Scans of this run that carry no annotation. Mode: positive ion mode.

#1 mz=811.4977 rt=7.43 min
++++, > 70 %: m/z 808.482
+++, 30–70 %: m/z 331.201 444.249 809.486
++, 10–30 %: m/z 228.102 262.142 331.165 332.205 359.200 445.254 543.315 807.470 811.490
+, ≤ 10 %: m/z 200.108 246.110 263.148 360.205 400.254

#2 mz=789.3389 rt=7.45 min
++++, > 70 %: m/z 789.340
+++, 30–70 %: m/z 676.256
++, 10–30 %: m/z 678.257 679.260
+, ≤ 10 %: m/z 220.092 297.191 366.062 368.058 433.229 461.139 481.161 490.251 579.210 581.203 677.252 680.272 691.280 778.851

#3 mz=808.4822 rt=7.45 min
++++, > 70 %: m/z 806.468 808.479
+++, 30–70 %: m/z 331.202 444.249
++, 10–30 %: m/z 228.103 262.143 331.165 359.196 445.253 689.384
+, ≤ 10 %: m/z 221.174 229.109 246.111 290.139 332.205 360.196 416.243 622.351

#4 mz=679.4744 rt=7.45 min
++++, > 70 %: m/z 679.474
+, ≤ 10 %: m/z 155.057 245.061 258.920 270.238 285.993 311.123 336.924 349.175 350.184 374.888 377.331 450.757 521.157 527.236 555.745 646.722 649.458

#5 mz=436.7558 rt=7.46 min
++++, > 70 %: m/z 381.701 436.755
+++, 30–70 %: m/z 382.204
++, 10–30 %: m/z 139.114 161.095 254.148 383.696 391.736 410.234 428.253 434.299
+, ≤ 10 %: m/z 316.167 371.140 371.707 394.221 394.734 414.317 434.767

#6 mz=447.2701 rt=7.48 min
++++, > 70 %: m/z 447.272
+, ≤ 10 %: m/z 141.863 144.987 194.112 203.145 243.950 244.068 260.139 296.142 380.675 381.182 382.681 389.687 390.684 391.696 401.256 424.223 444.739

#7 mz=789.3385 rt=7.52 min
++++, > 70 %: m/z 789.340
+++, 30–70 %: m/z 676.255 678.256
++, 10–30 %: m/z 677.263 679.263
+, ≤ 10 %: m/z 210.154 226.950 251.127 330.189 331.169 388.822 391.311 409.309 423.716 491.265 678.339 718.266 763.518

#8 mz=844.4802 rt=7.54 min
++++, > 70 %: m/z 844.482
+, ≤ 10 %: m/z 466.228 508.235 646.345 665.344 706.377 714.384 722.364 723.371 727.399 728.415 731.404 732.398 745.411 746.424 749.420 807.997 823.497

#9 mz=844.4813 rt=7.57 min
++++, > 70 %: m/z 844.482
+, ≤ 10 %: m/z 288.157 466.226 566.280 598.336 646.346 647.349 706.372 713.394 714.386 722.375 727.405 731.396 732.407 733.404 745.415 748.426 808.001

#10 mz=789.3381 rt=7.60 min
++++, > 70 %: m/z 789.338
++, 10–30 %: m/z 676.260 677.259 678.254
+, ≤ 10 %: m/z 150.963 226.954 266.128 289.172 333.168 368.065 461.152 492.916 634.902 668.243 748.349 751.014 769.177 786.468

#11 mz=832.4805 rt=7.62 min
++++, > 70 %: m/z 830.467 832.481
+, ≤ 10 %: m/z 225.110 401.279 451.280 452.216 452.281 552.267 561.390 562.392 646.349 647.347 648.359 649.362 708.354 713.378 731.393 733.408

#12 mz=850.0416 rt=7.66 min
++++, > 70 %: m/z 846.492
+++, 30–70 %: m/z 847.493
++, 10–30 %: m/z 471.225 728.409 807.991 845.483 848.471 848.505 850.046
+, ≤ 10 %: m/z 234.006 376.856 583.244 661.377 662.358 708.378 709.403 767.075 771.496

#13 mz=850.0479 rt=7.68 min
++++, > 70 %: m/z 846.488
+++, 30–70 %: m/z 845.485 847.492
++, 10–30 %: m/z 662.375 724.385 729.409 748.426 808.005 848.470 850.042
+, ≤ 10 %: m/z 263.133 373.171 468.214 487.268 585.328 733.411 747.420 808.995

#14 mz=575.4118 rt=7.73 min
++++, > 70 %: m/z 575.412
+, ≤ 10 %: m/z 165.052 182.078 187.135 226.951 248.202 259.145 300.891 309.112 313.875 352.899 363.162 366.221 411.168 449.153 518.775 573.113 573.266

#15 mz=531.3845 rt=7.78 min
++++, > 70 %: m/z 531.387
+, ≤ 10 %: m/z 145.105 203.041 203.177 237.107 262.923 282.905 361.941 362.923 412.747 433.026 529.291

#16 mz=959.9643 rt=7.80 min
++++, > 70 %: m/z 959.968
+, ≤ 10 %: m/z 158.967 193.114 204.075 226.953 227.959 277.161 437.161 448.242 486.969 598.055 781.341 851.967 880.246 901.717 910.224 933.060 957.987

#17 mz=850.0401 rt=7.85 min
++++, > 70 %: m/z 848.456
+++, 30–70 %: m/z 846.487
++, 10–30 %: m/z 352.186 807.997 845.504
+, ≤ 10 %: m/z 193.162 226.951 465.297 479.243 498.887 565.321 576.402 621.563 708.331 717.397 761.787 783.451 847.349

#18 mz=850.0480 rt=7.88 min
++++, > 70 %: m/z 848.458
++, 10–30 %: m/z 807.995 846.498 847.494 850.055
+, ≤ 10 %: m/z 118.069 220.943 251.074 334.147 372.675 439.866 466.252 576.431 634.356 675.983 726.338 779.723 795.104

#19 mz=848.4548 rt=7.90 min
++++, > 70 %: m/z 848.455
++, 10–30 %: m/z 807.999 844.487 845.492 846.484
+, ≤ 10 %: m/z 100.113 111.116 392.304 419.230 460.999 561.374 665.336 714.409 719.296 724.337 732.392 749.393 760.766

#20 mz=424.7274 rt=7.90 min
++++, > 70 %: m/z 424.728
++, 10–30 %: m/z 342.121 419.224
+, ≤ 10 %: m/z 131.053 167.086 170.045 171.121 175.998 229.115 287.101 288.930 356.739 367.663 369.116 375.189 399.193 404.163 417.695

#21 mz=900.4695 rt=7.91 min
++++, > 70 %: m/z 832.486
+++, 30–70 %: m/z 833.479 834.489
++, 10–30 %: m/z 421.229 430.913 834.042 835.489
+, ≤ 10 %: m/z 277.212 363.264 440.739 447.892 470.254 637.930 648.353 779.507 833.623 855.445 896.430

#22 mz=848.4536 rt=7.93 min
++++, > 70 %: m/z 848.455
++, 10–30 %: m/z 807.992 844.489 845.491 846.495
+, ≤ 10 %: m/z 153.051 338.205 468.240 469.227 664.333 681.656 725.344 731.379 732.378 733.421 749.375 762.320 845.311

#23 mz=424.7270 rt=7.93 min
++++, > 70 %: m/z 424.727
+, ≤ 10 %: m/z 127.036 153.127 256.059 256.945 264.264 312.156 344.212 356.137 366.176 375.181 375.705 376.863 379.887 384.112 393.243 395.852 419.157

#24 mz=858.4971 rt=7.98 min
++++, > 70 %: m/z 858.499
++, 10–30 %: m/z 466.226 745.413
+, ≤ 10 %: m/z 210.052 226.949 301.202 337.850 355.225 380.163 457.228 484.250 523.323 563.304 624.817 660.357 736.386 746.411 781.358

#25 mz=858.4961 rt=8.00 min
++++, > 70 %: m/z 858.499
+, ≤ 10 %: m/z 139.911 219.140 220.952 273.197 374.311 404.888 410.248 428.260 504.365 580.316 660.366 661.284 727.754 779.268 782.365 793.808 856.535

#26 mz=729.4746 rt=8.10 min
++++, > 70 %: m/z 729.475
+++, 30–70 %: m/z 616.389
++, 10–30 %: m/z 226.952 374.301 414.978
+, ≤ 10 %: m/z 155.069 307.933 327.226 375.299 425.229 518.307 519.357 566.887 617.405 618.366 630.426 666.710 685.459

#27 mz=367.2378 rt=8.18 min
++++, > 70 %: m/z 367.239
+, ≤ 10 %: m/z 97.026 107.050 116.059 135.053 141.112 146.998 214.917 235.128 241.145 253.110 258.280 286.313 296.193 327.190 334.842 343.223 348.958

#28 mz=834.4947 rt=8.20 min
++++, > 70 %: m/z 832.485 834.496
+, ≤ 10 %: m/z 226.950 288.926 452.211 470.233 566.894 650.377 693.382 708.353 715.393 718.421 733.414 734.423 735.431 830.468 830.520 831.477

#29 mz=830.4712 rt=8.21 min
++++, > 70 %: m/z 708.351 735.437 830.469
+++, 30–70 %: m/z 288.923 354.145 387.203 470.229 499.460 551.315 583.305 648.360 650.387 651.343 717.405 733.425 734.428 766.045 778.484

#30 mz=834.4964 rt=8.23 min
++++, > 70 %: m/z 834.496
+++, 30–70 %: m/z 832.484
+, ≤ 10 %: m/z 158.964 226.951 452.218 552.302 648.372 650.374 689.423 692.361 708.355 715.394 717.423 721.408 733.404 735.439 830.465 831.486

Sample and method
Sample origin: Cyanobacteria
Acquired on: maXis
Preparation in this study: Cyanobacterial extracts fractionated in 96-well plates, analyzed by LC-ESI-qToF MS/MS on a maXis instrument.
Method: LC-ESI-qToF MS/MS, maXis
Data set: Cyanobacteria
